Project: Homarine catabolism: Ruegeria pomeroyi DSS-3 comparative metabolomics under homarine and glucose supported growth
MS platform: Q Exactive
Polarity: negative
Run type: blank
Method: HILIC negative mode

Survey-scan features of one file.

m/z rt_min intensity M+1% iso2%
117.0446 20.89 4.8e4 - -
85.0031 20.89 3.7e4 - -
155.0353 20.89 3.4e4 - -
61.0085 20.90 6.8e4 - -
79.0289 20.90 4.1e4 - -
115.0137 20.92 6.1e4 - -
207.0883 20.92 4.5e4 - -
102.0185 20.92 3.8e4 - -
61.0359 20.93 9.0e4 - -
115.0290 20.93 4.8e4 - -
71.0125 20.95 3.9e4 - -
226.8051 20.97 3.3e4 - -
96.9762 21.00 1.4e5 - -
120.9711 21.00 4.3e4 - -
61.0267 21.01 5.5e4 - -
119.0602 21.03 7.2e4 - -
232.0836 21.03 5.1e4 - -
118.0078 21.03 3.6e4 - -
228.9316 21.03 3.5e4 - -
153.0296 21.03 3.4e4 - -
126.0297 21.05 6.9e4 - -
112.0028 21.05 4.4e4 - -
99.0551 21.05 4.1e4 - -
108.0444 21.05 3.6e4 - -
243.0999 21.06 5.5e4 - -
94.0398 21.06 4.1e4 - -
149.0539 21.06 4.1e4 - -
165.0406 21.06 3.9e4 - -
156.0405 21.06 3.8e4 - -
172.0507 21.06 3.7e4 - -
123.0300 21.06 3.7e4 - -
190.0615 21.06 3.6e4 - -
96.0190 21.06 3.6e4 - -
143.0352 21.06 3.5e4 - -
214.0803 21.08 1.2e5 - -
214.9331 21.08 4.5e4 - -
219.0883 21.12 4.4e4 - -
173.9566 21.14 4.3e4 - -
153.0296 21.16 4.9e4 - -
135.0382 21.16 3.5e4 - -
147.0553 21.16 3.2e4 - -
248.9731 21.17 4.5e4 - -
93.0445 21.17 3.7e4 - -
115.0752 21.19 1.8e5 - -
157.0112 21.19 4.6e4 - -
61.0163 21.22 6.2e4 - -
172.9695 21.22 4.4e4 - -
117.0909 21.23 5.0e4 - -
123.0300 21.23 4.0e4 - -
238.9480 21.23 3.3e4 - -
214.0811 21.25 8.3e4 - -
125.0709 21.27 3.7e4 - -
115.0024 21.27 3.6e4 - -
61.0078 21.28 4.6e4 - -
121.0589 21.28 3.4e4 - -
107.0369 21.30 5.2e4 - -
96.9836 21.30 4.0e4 - -
147.0190 21.30 3.9e4 - -
217.0726 21.33 4.3e4 - -
95.0602 21.33 4.3e4 - -
213.0876 21.33 4.0e4 - -
61.0259 21.36 6.0e4 - -
164.0650 21.36 4.6e4 - -
83.0319 21.36 3.8e4 - -
242.1045 21.36 3.6e4 - -
94.9918 21.38 2.3e5 - -
144.9744 21.39 5.1e4 - -
173.9566 21.39 4.0e4 - -
153.0660 21.39 3.6e4 - -
112.0504 21.39 3.4e4 - -
226.8052 21.41 3.4e4 - -
118.9409 21.42 3.9e4 - -
118.0078 21.42 3.9e4 - -
102.9874 21.42 3.6e4 - -
117.0909 21.47 4.4e4 - -
165.0407 21.49 3.9e4 - -
61.0158 21.50 5.9e4 - -
168.0770 21.50 5.6e4 - -
117.0446 21.50 4.7e4 - -
85.0030 21.50 3.7e4 - -
199.0618 21.54 5.6e4 - -
116.9584 21.54 4.0e4 - -
61.0267 21.54 3.9e4 - -
155.0353 21.55 5.5e4 - -
112.0028 21.55 3.9e4 - -
181.0723 21.55 3.8e4 - -
255.0999 21.55 3.7e4 - -
160.0699 21.55 3.6e4 - -
61.0146 21.57 5.8e4 - -
96.0190 21.57 3.8e4 - -
147.0302 21.60 8.4e4 - -
149.0346 21.60 7.8e4 - -
135.0383 21.60 7.7e4 - -
117.0196 21.60 7.1e4 - -
160.9091 21.60 6.2e4 - -
169.0510 21.60 5.4e4 - -
119.0351 21.60 5.3e4 - -
147.0553 21.60 5.0e4 - -
172.0508 21.60 4.7e4 - -
229.0839 21.60 4.6e4 - -
157.9083 21.60 4.6e4 - -
93.0445 21.60 4.2e4 - -
109.0031 21.60 3.8e4 - -
226.0730 21.60 3.7e4 - -
214.0813 21.61 1.1e5 - -
158.9078 21.61 6.4e4 - -
203.0568 21.61 5.7e4 - -
217.0726 21.61 3.8e4 - -
122.0236 21.61 3.4e4 - -
200.0572 21.63 7.4e4 - -
230.1044 21.63 6.0e4 - -
243.0997 21.63 5.5e4 - -
176.0820 21.63 5.1e4 - -
170.0463 21.63 4.5e4 - -
112.0504 21.63 4.5e4 - -
123.0382 21.63 4.1e4 - -
244.0838 21.63 3.8e4 - -
172.9696 21.63 3.3e4 - -
180.0407 21.65 3.5e4 - -
226.8042 21.66 4.2e4 - -
157.0112 21.68 4.6e4 - -
82.9597 21.68 4.5e4 - -
238.9483 21.68 4.2e4 - -
71.0125 21.69 3.6e4 - -
156.9074 21.71 1.6e5 - -
76.9868 21.72 2.0e5 - -
76.0027 21.72 1.4e5 - -
94.0034 21.72 1.3e5 - -
97.0031 21.72 6.4e4 - -
158.0350 21.72 6.2e4 - -
164.0650 21.72 5.1e4 - -
219.0883 21.72 5.1e4 - -
117.0446 21.72 4.7e4 - -
147.0555 21.72 4.7e4 - -
123.0300 21.72 4.3e4 - -
220.0836 21.72 4.2e4 - -
185.0460 21.72 3.6e4 - -
61.0359 21.74 1.1e5 - -
61.0166 21.74 1.0e5 - -
217.0725 21.74 5.3e4 - -
242.1043 21.74 4.5e4 - -
127.0137 21.74 3.9e4 - -
108.0442 21.74 3.4e4 - -
209.0676 21.76 3.9e4 - -
284.2675 21.77 4.9e4 - -
181.0723 21.79 3.6e4 - -
93.0194 21.79 3.4e4 - -
129.0546 21.80 6.0e4 - -
76.9901 21.82 8.9e4 - -
116.9584 21.82 4.2e4 - -
93.0275 21.82 4.1e4 - -
283.6372 21.82 3.8e4 - -
213.0893 21.82 3.8e4 - -
105.9347 21.82 3.3e4 - -
262.9068 21.84 4.2e4 - -
256.8903 21.84 4.2e4 - -
156.9389 21.84 3.3e4 - -
61.0149 21.85 7.4e4 - -
196.0621 21.85 5.3e4 - -
228.9315 21.87 4.9e4 - -
258.9209 21.87 4.7e4 - -
118.9408 21.88 3.2e4 - -
61.0018 21.90 1.4e5 - -
94.9918 21.91 2.5e5 - -
61.0167 21.95 8.8e4 - -
61.0270 21.95 5.6e4 - -
226.8012 21.95 4.6e4 - -
214.0811 21.96 1.1e5 - -
188.0571 21.96 9.9e4 - -
103.0388 21.96 5.0e4 - -
136.0141 21.96 4.7e4 - -
218.0679 21.96 4.5e4 - -
229.0839 21.96 4.5e4 - -
255.0999 21.96 4.3e4 - -
119.0351 21.96 4.2e4 - -
112.0504 21.96 4.0e4 - -
61.0098 21.96 3.9e4 - -
211.0729 21.96 3.9e4 - -
248.9730 21.96 3.7e4 - -
164.0568 21.96 3.4e4 - -
232.0836 21.98 5.5e4 - -
243.0996 21.98 4.1e4 - -
226.0729 21.98 4.0e4 - -
171.1381 21.99 4.8e4 - -
194.9053 21.99 4.1e4 - -
235.1209 21.99 3.8e4 - -
172.0702 21.99 3.2e4 - -
94.0398 22.01 5.3e4 - -
213.0878 22.01 3.8e4 - -
126.0185 22.01 3.6e4 - -
157.9083 22.02 3.2e4 - -
237.1242 22.04 5.0e4 - -
133.9839 22.04 3.5e4 - -
61.0023 22.07 1.0e5 - -
190.0616 22.07 6.0e4 - -
61.0078 22.07 5.4e4 - -
71.0125 22.07 4.3e4 - -
135.0382 22.07 3.3e4 - -
196.0622 22.09 5.7e4 - -
99.0551 22.09 4.9e4 - -
